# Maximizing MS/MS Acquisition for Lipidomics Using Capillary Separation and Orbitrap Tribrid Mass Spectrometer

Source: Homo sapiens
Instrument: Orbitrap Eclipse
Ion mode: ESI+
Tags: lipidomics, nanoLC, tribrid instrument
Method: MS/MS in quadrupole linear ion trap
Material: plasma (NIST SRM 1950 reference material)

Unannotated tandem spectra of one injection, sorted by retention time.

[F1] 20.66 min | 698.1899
m/e          Int.
-------------------------
73.0210      1484
146.9680     2878
149.0660     3142
167.0320     2912
184.0840     2541
221.1210     7255
224.9780     7343
226.9980     1258
239.0101     9999
281.0800     1806
295.0890     8168
299.0461     7675
312.9870     1114
355.0510     873
369.1260     5703
493.5310     2744
515.4250     7983
639.4061     4011

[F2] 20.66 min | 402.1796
m/e          Int.
-------------------------
99.0520      9999
149.0670     2798
150.0321     1875
166.8990     1636
171.1140     2048
221.0950     3071
222.0441     3247
225.0120     6938
226.0400     7143
239.1230     2773
239.9740     2326
291.2430     1400
295.1490     1651
296.1350     6044
300.0670     2702
314.0470     2228
347.1660     3962
385.3330     4084

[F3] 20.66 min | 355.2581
m/e          Int.
-------------------------
56.9730      1546
67.0490      1494
70.9850      1610
72.9940      6259
81.1170      516
85.0311      1157
91.0670      5737
95.0740      755
97.0851      535
99.0520      820
109.0640     460
113.0530     628
123.1520     591
249.2140     674
267.1850     815
268.9561     1377
285.0450     9999
337.2200     521

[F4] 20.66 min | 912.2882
m/e          Int.
-------------------------
86.1041      1880
201.0250     1681
356.7401     9999
384.7031     6088
385.0670     3695
390.4580     1659
403.1310     2005
426.7461     4369
441.8900     2360
482.8481     1882
483.7900     1794
510.8391     2756
511.1750     4365
651.4661     2610
653.9741     4616
696.2700     1669
714.1640     1697
894.3820     2395

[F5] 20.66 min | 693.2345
m/e          Int.
-------------------------
80.8771      598
183.9721     493
216.2000     9999
295.1480     715
329.2220     2942
382.6780     761
383.7810     529
466.8761     1244
481.7760     623
507.5361     525
508.8860     959
509.2371     429
523.9630     1467
551.0320     2476
569.4221     3280
582.9421     564
632.8480     1069
676.2700     2428

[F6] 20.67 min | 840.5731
m/e          Int.
-------------------------
146.9250     1698
183.7790     648
184.0791     9999
449.4741     786
469.3350     651
528.3590     617
569.4850     9711
570.2551     637
639.5701     2180
651.3450     598
657.5541     8378
658.0110     621
693.4210     9193
752.6280     9799
763.5341     765
781.4730     798
781.7850     933
840.5750     2141

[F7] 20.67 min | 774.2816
m/e          Int.
-------------------------
85.0320      317
86.0280      540
184.0860     9999
185.1640     1432
310.1980     485
311.2470     1196
383.6830     746
467.7380     829
482.9060     443
509.7631     659
510.1210     1090
513.7930     723
541.7750     306
563.8850     314
577.9460     545
604.9630     775
715.0220     621
716.5230     368

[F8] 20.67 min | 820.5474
m/e          Int.
-------------------------
86.1210      1219
120.0700     143
124.9530     425
146.9540     724
184.0271     9999
185.0701     1593
186.0060     764
224.2810     369
441.2800     242
490.7810     160
564.2120     140
610.0580     227
637.5690     9418
704.4450     141
761.0720     150
761.5850     6181
762.2540     252
786.5270     196

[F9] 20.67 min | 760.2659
m/e          Int.
-------------------------
81.0860      448
83.0701      405
86.0320      290
95.0831      634
125.0680     253
148.9660     258
184.1140     9999
185.0990     786
238.2760     472
239.1760     3774
264.1670     352
282.0550     1346
299.0070     439
300.1160     336
300.8730     256
417.0651     258
428.9200     315
512.9970     325

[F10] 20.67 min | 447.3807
m/e          Int.
-------------------------
56.9790      6113
71.0621      5195
72.9050      2553
95.0650      2810
119.1600     3032
133.1310     8783
135.0130     4362
148.9731     9999
150.0610     4030
164.0040     3676
166.9631     3022
171.0161     3266
199.1341     5283
361.0110     2457
361.8940     6435
392.3530     2373
395.2500     2795
430.6660     3159

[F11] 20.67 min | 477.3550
m/e          Int.
-------------------------
126.0120     3345
148.9651     4944
150.0480     2439
167.0330     4371
168.0420     1855
221.0770     5229
222.0470     5251
225.0430     6305
226.0741     4641
239.0500     6109
240.0630     6468
295.0740     4397
296.0551     5780
299.0620     2951
300.0740     8165
370.1760     9999
382.2541     3990
459.4540     1914

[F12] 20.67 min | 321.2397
m/e          Int.
-------------------------
54.9281      2906
56.9951      4576
66.9420      2456
68.9591      9999
71.0350      3178
81.0551      5961
85.1090      1763
95.0480      6218
98.9920      1737
109.1380     4335
111.1230     4339
121.0710     2652
123.1151     2692
135.1190     2524
137.0810     1471
149.0790     2576
209.1711     1530
303.3351     4099

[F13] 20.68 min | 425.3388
m/e          Int.
-------------------------
56.9190      7729
69.0780      3580
81.0061      1760
83.0571      1496
95.0660      2576
109.1220     2406
111.1141     1563
119.0180     1225
121.0930     1677
123.1651     1260
139.1040     1512
149.0350     2079
165.1520     1655
203.0871     4037
256.9750     1741
257.2831     2342
313.2080     9850
369.2560     9999

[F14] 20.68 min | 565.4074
m/e          Int.
-------------------------
81.0341      519
84.9221      945
95.1310      551
97.0801      621
104.1080     1775
109.1071     904
123.0971     597
184.2000     1034
253.0640     931
353.2260     4220
409.3311     7129
453.3090     1166
505.4780     534
509.4661     9999
511.6990     535
529.4091     1170
547.2271     663
547.5340     976

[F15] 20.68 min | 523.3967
m/e          Int.
-------------------------
60.0300      198
81.1170      261
83.0890      229
86.1091      501
95.1111      194
104.1060     6098
105.0810     1174
109.0451     206
184.1720     8046
185.0990     2167
365.3080     7480
381.2520     260
411.1630     305
463.3091     939
482.2661     244
487.4780     303
505.4041     1636
523.3961     9999

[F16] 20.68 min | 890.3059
m/e          Int.
-------------------------
87.0130      6591
97.0640      2152
98.1071      2524
104.0250     2719
184.0740     2341
520.2271     2280
547.0220     3327
556.6670     2442
589.8970     7987
590.2000     9999
590.6581     4013
591.1030     7338
633.9730     2160
634.4230     3249
635.2731     5854
651.0671     3000
832.4190     3750
873.4020     4563

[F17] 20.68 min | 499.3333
m/e          Int.
-------------------------
56.9870      313
58.9490      260
61.9131      325
70.9871      330
73.9591      2651
84.9770      309
166.9691     265
203.1130     422
228.9191     268
314.3061     9999
332.1331     346
387.2420     571
388.1281     1925
429.4250     239
443.1790     623
443.5340     588
444.2260     7187
465.3011     352

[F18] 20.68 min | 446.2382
m/e          Int.
-------------------------
56.9841      2269
71.0791      2082
73.0040      2319
91.0380      2866
99.0370      8783
137.1050     1814
149.0400     1915
166.9200     1734
203.1030     5097
204.0930     4108
205.0981     2276
342.0610     1929
358.9790     4111
359.9901     9999
386.4200     2269
400.3741     2010
404.3701     1681
418.3270     3286

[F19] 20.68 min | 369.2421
m/e          Int.
-------------------------
56.9531      1694
67.0470      357
70.9700      390
73.0400      712
91.0620      802
95.0920      807
109.0270     553
147.0911     340
148.9510     8017
161.1920     321
166.9850     7123
225.0600     920
257.0980     785
281.0331     1716
282.9620     423
299.0471     9999
313.1880     1343
327.1380     2741

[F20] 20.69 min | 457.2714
m/e          Int.
-------------------------
56.9271      368
83.0881      301
95.0480      285
109.0510     336
119.0711     617
142.0531     786
174.0420     455
207.0201     297
284.2210     350
289.0170     409
305.1950     530
335.2580     289
341.1630     287
345.1650     2931
401.2250     9999
421.2870     238
424.3531     1847
439.3230     573

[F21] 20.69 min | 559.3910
m/e          Int.
-------------------------
95.0540      102
104.1421     103
149.1020     113
303.1620     376
335.0930     420
347.1710     248
373.2000     696
391.2101     246
403.2831     191
415.2640     101
429.2931     5405
484.9010     259
485.3310     9999
503.3191     174
523.5370     147
541.3771     2406

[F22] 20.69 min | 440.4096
m/e          Int.
-------------------------
71.0351      1131
85.0621      1427
88.9970      690
95.0731      750
97.1220      967
102.1250     2037
133.1141     863
184.0081     1141
283.2590     2980
300.1610     1271
321.2350     818
326.9320     822
328.0100     3279
340.3281     9999
380.1490     1539
384.0920     5017
405.3760     864
422.1301     1098

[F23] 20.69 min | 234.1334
m/e          Int.
-------------------------
57.0241      1273
70.9661      757
83.1190      1296
88.9981      1110
99.0120      530
101.0450     768
108.9580     446
111.0360     4736
121.9830     875
129.1120     882
150.0321     385
155.0190     6049
173.0741     9999
173.9990     678
192.2050     484
198.8490     882
216.0940     585
217.1110     9306

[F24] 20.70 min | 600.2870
m/e          Int.
-------------------------
71.0411      1846
83.0310      2202
85.0981      3020
88.1050      2331
102.0690     5198
181.9410     2771
184.1331     2759
314.3361     9999
319.2671     1915
320.2610     2493
321.2560     2759
322.3020     2966
411.3011     2122
425.3970     1960
441.4390     6207
442.1631     2627
526.2490     3001
582.2690     2856

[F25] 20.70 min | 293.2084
m/e          Int.
-------------------------
56.9650      1470
69.1010      630
71.0470      1175
83.0111      579
85.0131      965
93.1140      352
95.0751      851
97.1140      568
101.0260     2929
107.0480     327
121.1180     401
123.1080     7011
135.1660     413
149.0291     9999
197.0590     687
237.1021     547
251.0980     337
275.1590     705

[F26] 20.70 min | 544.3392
m/e          Int.
-------------------------
73.9961      3820
85.0430      837
86.0101      1078
104.1241     7895
123.0820     197
125.0410     213
143.0261     184
146.9370     754
184.0941     9999
258.2401     177
339.1100     231
432.2891     324
441.4030     187
442.1640     580
485.3221     5429
486.0670     205
488.3640     549
526.3400     1592

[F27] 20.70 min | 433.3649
m/e          Int.
-------------------------
56.9471      4855
69.0500      466
71.0390      9999
81.0400      200
85.0321      7836
107.0950     201
119.1200     2499
120.1220     1300
123.1360     451
135.1111     893
136.1370     331
141.1570     279
148.9671     7001
165.0570     276
166.0601     208
167.0040     743
377.2320     702
415.2870     428

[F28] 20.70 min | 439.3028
m/e          Int.
-------------------------
56.9300      1848
66.9260      469
70.9601      601
80.9561      575
82.9140      539
95.0050      945
97.0370      852
102.1301     2975
123.1230     492
125.0430     489
133.0300     635
215.0211     549
327.0880     9999
378.8161     494
379.3140     7507
383.0690     6550
383.4351     3585
421.3690     818

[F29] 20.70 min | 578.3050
m/e          Int.
-------------------------
61.9590      269
70.9520      129
83.0070      133
183.1230     143
183.9690     182
227.0140     400
266.9750     180
281.1680     101
286.3050     3881
287.3290     9999
297.0770     109
357.0380     174
411.0470     549
523.2730     381
543.6680     125
561.4401     409

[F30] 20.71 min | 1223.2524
m/e          Int.
-------------------------
98.0241      512
112.1401     778
126.0350     910
140.0520     1121
154.0780     1184
168.1320     655
182.0961     233
207.1540     256
224.2410     9999
241.1830     1356
267.2420     382
285.1980     544
490.1960     108
745.2500     586
